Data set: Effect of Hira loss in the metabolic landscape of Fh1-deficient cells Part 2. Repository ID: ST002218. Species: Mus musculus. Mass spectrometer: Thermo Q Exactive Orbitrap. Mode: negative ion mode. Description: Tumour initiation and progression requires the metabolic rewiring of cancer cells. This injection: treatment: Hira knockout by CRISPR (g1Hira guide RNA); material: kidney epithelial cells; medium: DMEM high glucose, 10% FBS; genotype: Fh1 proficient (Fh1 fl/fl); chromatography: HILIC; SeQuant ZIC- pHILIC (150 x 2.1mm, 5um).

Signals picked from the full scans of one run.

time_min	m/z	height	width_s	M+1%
12.60	84.009	7.4e5	24	-
12.60	504.012	2.8e5	43	-
12.60	454.977	2.0e5	10	-
12.60	632.782	1.2e5	24	-
12.60	266.958	9.7e4	10	-
12.60	482.103	9.3e4	8	-
12.60	103.004	6.5e4	37	-
12.62	152.986	6.1e5	8	-
12.62	728.796	1.2e5	15	-
12.62	166.975	9.8e4	8	-
12.62	137.001	8.8e4	54	-
12.62	145.062	8.5e4	15	-
12.62	526.824	8.4e4	8	-
12.62	574.936	7.0e4	10	-
12.64	535.038	3.9e5	9	18
12.64	387.010	3.8e5	14	-
12.64	484.987	8.3e4	10	-
12.64	170.028	7.8e4	10	-
12.64	101.057	6.8e4	29	-
12.66	289.033	5.5e5	15	13
12.66	241.012	2.9e5	9	-
12.66	338.989	2.4e5	13	-
12.66	170.082	6.7e4	8	-
12.69	73.029	8.6e5	8	-
12.69	336.887	7.4e4	24	-
12.69	699.966	6.6e4	10	-
12.71	761.003	3.3e5	9	23
12.71	858.980	1.1e5	8	-
12.73	663.026	8.4e5	9	18
12.73	282.020	8.1e5	9	-
12.73	782.985	4.3e5	9	19
12.73	289.116	2.8e5	8	-
12.73	587.031	1.3e5	10	-
12.73	387.093	6.7e4	8	-
12.75	480.982	6.2e5	18	10
12.75	685.008	4.0e5	10	21
12.75	880.961	8.2e4	9	-
12.75	141.265	7.6e4	6	-
12.75	99.020	6.7e4	5	-
12.77	282.522	1.4e5	9	-
12.77	176.926	1.2e5	10	-
12.77	219.164	1.2e5	44	-
12.79	101.024	3.9e5	20	-
12.79	575.909	1.1e5	8	-
12.81	281.979	8.0e5	9	-
12.81	379.956	3.1e5	9	-
12.81	499.915	1.5e5	8	-
12.81	477.933	1.5e5	6	-
12.81	434.865	1.2e5	26	-
12.81	369.011	7.3e4	6	-
12.81	303.961	6.7e4	6	-
12.83	73.029	7.5e5	5	-
12.83	401.938	1.4e5	9	-
12.83	107.050	1.1e5	331	-
12.83	597.892	8.5e4	4	-
12.85	98.025	6.8e5	5	-
12.85	132.030	6.2e5	9	-
12.85	273.013	2.3e5	8	-
12.85	370.990	1.1e5	6	-
12.87	94.981	8.1e5	11	-
12.87	523.058	2.6e5	9	-
12.87	362.051	2.4e5	15	-
12.87	139.007	1.2e5	48	-
12.87	273.004	1.1e5	9	-
12.89	536.069	2.8e5	10	18
12.89	598.949	9.6e4	19	-
12.89	169.066	9.6e4	326	-
12.89	264.474	8.3e4	15	-
12.92	500.973	6.1e5	18	13
12.92	723.925	4.9e5	29	-
12.92	799.920	9.9e4	16	-
12.92	724.914	9.1e4	15	-
12.92	417.021	7.6e4	16	-
12.92	587.979	7.0e4	11	-
12.94	701.944	5.4e5	20	14
12.94	103.999	3.4e5	8	-
12.94	319.044	2.0e5	11	-
12.94	545.968	1.3e5	14	-
12.94	516.973	1.2e5	13	-
12.94	403.556	9.8e4	9	-
12.94	126.500	8.9e4	14	-
12.94	626.937	8.2e4	15	-
12.94	272.000	8.1e4	8	-
12.94	627.933	7.5e4	16	-
12.94	674.931	7.3e4	9	-
12.94	166.040	6.8e4	21	-
12.96	263.475	6.5e5	16	28
12.96	98.967	2.7e5	95	-
12.96	852.110	1.1e5	8	-
12.96	641.914	8.9e4	21	-
12.96	346.056	7.7e4	19	-
12.98	115.040	5.1e5	24	-
12.98	252.491	9.7e4	20	-
12.98	626.951	8.5e4	21	-
12.98	543.935	7.7e4	9	-
12.98	739.892	7.1e4	25	-
12.98	317.099	6.6e4	6	-
13.00	454.977	4.0e5	9	9
13.00	356.990	3.2e5	10	11
13.00	766.019	2.7e5	7	-
